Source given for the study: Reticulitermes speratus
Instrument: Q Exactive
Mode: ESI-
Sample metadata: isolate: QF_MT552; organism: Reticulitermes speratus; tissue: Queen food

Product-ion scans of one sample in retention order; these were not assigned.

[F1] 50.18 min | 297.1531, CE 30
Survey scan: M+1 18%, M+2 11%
FAINT (below 5%): [216.2584]
MODERATE (5-30%): [94.9935, 144.9910, 183.0111]
INTENSE (above 30% of base peak): [297.1530]

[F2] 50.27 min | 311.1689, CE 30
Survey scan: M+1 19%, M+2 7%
FAINT (below 5%): [51.9050, 56.0322, 62.0278, 90.9077]
MODERATE (5-30%): [183.0110]
INTENSE (above 30% of base peak): [311.1687]

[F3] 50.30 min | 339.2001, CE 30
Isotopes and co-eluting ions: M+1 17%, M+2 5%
FAINT (below 5%): [64.9835, 79.9560, 82.9888, 122.9990, 233.2129]
MODERATE (5-30%): [183.0113]
INTENSE (above 30% of base peak): [339.1997]

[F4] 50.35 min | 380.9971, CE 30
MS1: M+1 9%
INTENSE (above 30% of base peak): [59.3623, 64.3434, 76.8156, 84.3088, 91.5729, 91.5783, 98.3099, 107.1671, 128.7729, 136.1712, 154.2194, 180.9886, 210.5083]

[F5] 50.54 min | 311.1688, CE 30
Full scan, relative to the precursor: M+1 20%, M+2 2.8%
FAINT (below 5%): [59.9361, 163.1663, 216.0095, 221.0996, 307.1306]
MODERATE (5-30%): [183.0112]
INTENSE (above 30% of base peak): [311.1688]

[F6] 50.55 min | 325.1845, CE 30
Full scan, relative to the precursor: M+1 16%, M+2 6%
FAINT (below 5%): [233.1168, 236.8714, 279.8559, 308.7385]
MODERATE (5-30%): [183.0111]
INTENSE (above 30% of base peak): [325.1844]

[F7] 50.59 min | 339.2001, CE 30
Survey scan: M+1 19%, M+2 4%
FAINT (below 5%): [57.0106, 70.0929, 90.9322, 146.9369, 210.1682, 253.1540, 276.8139]
MODERATE (5-30%): [183.0113]
INTENSE (above 30% of base peak): [339.1999]

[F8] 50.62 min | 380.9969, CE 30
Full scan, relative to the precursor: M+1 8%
INTENSE (above 30% of base peak): [65.8974, 78.9294, 102.0540, 148.1927, 175.0307, 180.9884, 216.9403]

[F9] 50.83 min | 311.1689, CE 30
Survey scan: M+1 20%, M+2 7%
FAINT (below 5%): [52.3530, 77.4868, 96.5975, 96.9588, 127.2493, 183.2542]
MODERATE (5-30%): [91.5761, 183.0109]
INTENSE (above 30% of base peak): [311.1687]

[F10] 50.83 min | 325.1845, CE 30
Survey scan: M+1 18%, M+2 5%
FAINT (below 5%): [95.1190, 148.1001, 175.1928, 217.9956, 221.0128, 229.8972, 279.8551]
MODERATE (5-30%): [183.0112]
INTENSE (above 30% of base peak): [325.1841]

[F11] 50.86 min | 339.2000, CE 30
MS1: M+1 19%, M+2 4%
FAINT (below 5%): [54.0715, 217.0345, 316.7635, 326.3377]
MODERATE (5-30%): [183.0111]
INTENSE (above 30% of base peak): [339.1996]

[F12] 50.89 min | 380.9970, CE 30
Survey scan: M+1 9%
INTENSE (above 30% of base peak): [159.8267, 222.0234, 268.1493, 294.9389]

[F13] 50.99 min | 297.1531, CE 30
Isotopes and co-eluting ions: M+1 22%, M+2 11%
MODERATE (5-30%): [94.9935, 144.9909, 183.0115]
INTENSE (above 30% of base peak): [297.1528]

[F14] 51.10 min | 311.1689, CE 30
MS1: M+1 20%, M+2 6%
FAINT (below 5%): [56.9556, 61.3032, 71.1564, 75.4048]
MODERATE (5-30%): [91.5750, 183.0108]
INTENSE (above 30% of base peak): [311.1689]

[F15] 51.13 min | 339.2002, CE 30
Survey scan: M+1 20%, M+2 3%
FAINT (below 5%): [71.0164, 211.8975, 287.9218]
MODERATE (5-30%): [183.0108]
INTENSE (above 30% of base peak): [339.1999]

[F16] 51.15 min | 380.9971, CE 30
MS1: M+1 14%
INTENSE (above 30% of base peak): [54.0341, 130.9918, 143.8523, 255.2266, 290.1681]

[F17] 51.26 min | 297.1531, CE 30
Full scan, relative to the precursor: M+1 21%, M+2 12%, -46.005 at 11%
FAINT (below 5%): [62.9654, 71.0285, 77.9634, 181.0186]
MODERATE (5-30%): [144.9902, 183.0109, 261.8903]
INTENSE (above 30% of base peak): [297.1527]

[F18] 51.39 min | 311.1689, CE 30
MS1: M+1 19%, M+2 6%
FAINT (below 5%): [56.0026, 62.9616, 90.0952, 95.8810]
MODERATE (5-30%): [183.0109]
INTENSE (above 30% of base peak): [311.1687]

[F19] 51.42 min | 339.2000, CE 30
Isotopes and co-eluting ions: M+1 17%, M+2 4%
FAINT (below 5%): [193.0665, 267.1947]
MODERATE (5-30%): [183.0112]
INTENSE (above 30% of base peak): [339.2001]

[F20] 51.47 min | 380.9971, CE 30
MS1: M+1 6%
INTENSE (above 30% of base peak): [139.1302, 167.2061, 180.9895, 235.7788]

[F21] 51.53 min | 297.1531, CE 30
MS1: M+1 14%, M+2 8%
MODERATE (5-30%): [94.9934, 144.9904, 172.9329, 183.0113]
INTENSE (above 30% of base peak): [297.1530]

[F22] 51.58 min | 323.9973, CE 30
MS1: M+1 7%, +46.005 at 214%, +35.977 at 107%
INTENSE (above 30% of base peak): [51.0563, 51.6982, 51.9442, 53.3014, 77.7164, 91.5763, 94.5975, 95.9080, 130.5506, 138.2540]

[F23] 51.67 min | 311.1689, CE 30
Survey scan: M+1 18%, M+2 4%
FAINT (below 5%): [81.0538, 114.0594, 130.9250, 202.0181, 205.8985]
MODERATE (5-30%): [183.0112]
INTENSE (above 30% of base peak): [311.1687]

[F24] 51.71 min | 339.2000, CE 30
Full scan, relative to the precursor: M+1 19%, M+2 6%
FAINT (below 5%): [105.9829, 270.8124]
MODERATE (5-30%): [183.0115]
INTENSE (above 30% of base peak): [339.2000]

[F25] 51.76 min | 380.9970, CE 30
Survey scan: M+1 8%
INTENSE (above 30% of base peak): [55.0672, 58.0054, 256.1262, 378.2922]

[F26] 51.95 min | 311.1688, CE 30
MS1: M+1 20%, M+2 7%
FAINT (below 5%): [220.1608]
MODERATE (5-30%): [183.0110]
INTENSE (above 30% of base peak): [311.1685]

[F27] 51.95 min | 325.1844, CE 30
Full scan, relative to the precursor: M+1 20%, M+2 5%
FAINT (below 5%): [77.0747, 80.0994, 152.0434, 159.0892]
MODERATE (5-30%): [183.0111]
INTENSE (above 30% of base peak): [325.1842]

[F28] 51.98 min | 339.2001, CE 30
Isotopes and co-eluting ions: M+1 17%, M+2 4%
FAINT (below 5%): [78.9904, 83.0413, 286.8455]
MODERATE (5-30%): [183.0107]
INTENSE (above 30% of base peak): [339.1999]

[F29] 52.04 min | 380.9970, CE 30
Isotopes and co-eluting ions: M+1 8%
MODERATE (5-30%): [80.3186, 93.2128, 105.0252, 109.6112, 111.3756]
INTENSE (above 30% of base peak): [91.5760, 106.9968, 170.2779, 230.9852]

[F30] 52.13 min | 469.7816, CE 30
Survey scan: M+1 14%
INTENSE (above 30% of base peak): [103.9190, 124.0062, 182.0681, 260.9432, 283.8002, 315.8809, 393.1529]

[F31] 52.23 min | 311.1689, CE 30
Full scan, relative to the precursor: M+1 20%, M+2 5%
FAINT (below 5%): [51.5035, 59.1187, 60.8717, 70.2606, 91.5721, 91.5772, 100.6639, 124.4986, 207.4607, 292.7108, 302.5177]
MODERATE (5-30%): [183.0111]
INTENSE (above 30% of base peak): [311.1686]

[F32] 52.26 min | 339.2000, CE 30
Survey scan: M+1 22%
FAINT (below 5%): [90.8622, 263.2285, 293.1968]
MODERATE (5-30%): [183.0112]
INTENSE (above 30% of base peak): [339.1995]

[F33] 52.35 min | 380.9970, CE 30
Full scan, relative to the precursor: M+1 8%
MODERATE (5-30%): [85.7166]
INTENSE (above 30% of base peak): [52.1788, 62.2101, 91.5747, 92.9791, 180.9879, 327.0159]

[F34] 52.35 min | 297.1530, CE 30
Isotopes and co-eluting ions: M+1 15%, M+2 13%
FAINT (below 5%): [51.9075, 124.8656]
MODERATE (5-30%): [94.9933, 144.9907, 261.8918]
INTENSE (above 30% of base peak): [297.1527]

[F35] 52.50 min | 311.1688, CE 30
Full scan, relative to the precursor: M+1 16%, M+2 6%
FAINT (below 5%): [88.0666, 99.9403, 108.9030, 190.9224, 223.9019]
MODERATE (5-30%): [183.0113]
INTENSE (above 30% of base peak): [311.1686]

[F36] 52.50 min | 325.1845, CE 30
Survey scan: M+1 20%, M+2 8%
FAINT (below 5%): [146.1627, 183.0115, 241.1514, 248.0616]
INTENSE (above 30% of base peak): [325.1844]

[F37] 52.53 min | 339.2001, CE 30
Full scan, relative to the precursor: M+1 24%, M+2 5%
FAINT (below 5%): [118.0914, 169.1226, 169.9693]
MODERATE (5-30%): [183.0111]
INTENSE (above 30% of base peak): [339.2000]

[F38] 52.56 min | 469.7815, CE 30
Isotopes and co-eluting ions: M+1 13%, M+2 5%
INTENSE (above 30% of base peak): [103.0249, 131.1717, 279.7731, 283.8002]

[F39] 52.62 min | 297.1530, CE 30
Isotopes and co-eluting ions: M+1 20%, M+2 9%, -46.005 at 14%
FAINT (below 5%): [146.9965]
MODERATE (5-30%): [94.9937, 144.9906, 183.0114, 295.0883]
INTENSE (above 30% of base peak): [297.1526]

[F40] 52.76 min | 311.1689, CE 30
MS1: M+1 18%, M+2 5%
FAINT (below 5%): [100.1149]
MODERATE (5-30%): [183.0116]
INTENSE (above 30% of base peak): [311.1688]

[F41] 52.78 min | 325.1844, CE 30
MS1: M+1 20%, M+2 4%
FAINT (below 5%): [52.1645, 53.6779, 75.3782, 91.4209, 111.3905, 133.5863]
MODERATE (5-30%): [91.5758, 183.0108]
INTENSE (above 30% of base peak): [325.1841]

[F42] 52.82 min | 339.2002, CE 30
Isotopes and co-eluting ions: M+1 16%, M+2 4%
FAINT (below 5%): [51.8105, 65.7613, 101.5297, 101.6467, 106.8744]
MODERATE (5-30%): [91.5741, 183.0117]
INTENSE (above 30% of base peak): [339.2001]

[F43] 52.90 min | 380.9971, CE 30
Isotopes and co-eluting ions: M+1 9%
INTENSE (above 30% of base peak): [59.9487, 61.0144, 130.9910]

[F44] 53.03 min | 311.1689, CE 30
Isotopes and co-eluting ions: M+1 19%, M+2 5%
FAINT (below 5%): [50.9637, 72.9992, 109.8676, 139.8451, 189.8470, 248.1473]
MODERATE (5-30%): [183.0110]
INTENSE (above 30% of base peak): [311.1686]

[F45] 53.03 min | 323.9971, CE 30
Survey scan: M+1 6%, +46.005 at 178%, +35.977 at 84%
INTENSE (above 30% of base peak): [71.6881, 75.3428, 86.8358, 88.5237, 91.5740, 150.9595, 194.1784, 250.0633, 265.6011]

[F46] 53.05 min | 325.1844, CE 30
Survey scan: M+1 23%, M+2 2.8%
FAINT (below 5%): [268.2562]
MODERATE (5-30%): [183.0112]
INTENSE (above 30% of base peak): [325.1845]

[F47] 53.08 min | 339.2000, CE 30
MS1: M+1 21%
FAINT (below 5%): [52.9830, 64.9074, 131.9574, 146.9369]
MODERATE (5-30%): [183.0110]
INTENSE (above 30% of base peak): [339.1996]

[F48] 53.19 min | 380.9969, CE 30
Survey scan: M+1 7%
INTENSE (above 30% of base peak): [55.0458, 56.0864, 99.8737, 230.9850, 247.2025]

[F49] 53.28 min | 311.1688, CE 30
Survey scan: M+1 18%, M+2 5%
FAINT (below 5%): [57.0715, 61.9404, 63.9715, 75.9277, 173.8370]
MODERATE (5-30%): [183.0110]
INTENSE (above 30% of base peak): [311.1687]

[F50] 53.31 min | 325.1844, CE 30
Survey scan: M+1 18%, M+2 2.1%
FAINT (below 5%): [153.8369]
MODERATE (5-30%): [183.0110]
INTENSE (above 30% of base peak): [325.1842]

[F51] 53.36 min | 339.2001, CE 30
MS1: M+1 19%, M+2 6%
FAINT (below 5%): [61.9708, 221.9538, 253.9171]
MODERATE (5-30%): [183.0116]
INTENSE (above 30% of base peak): [339.1998]
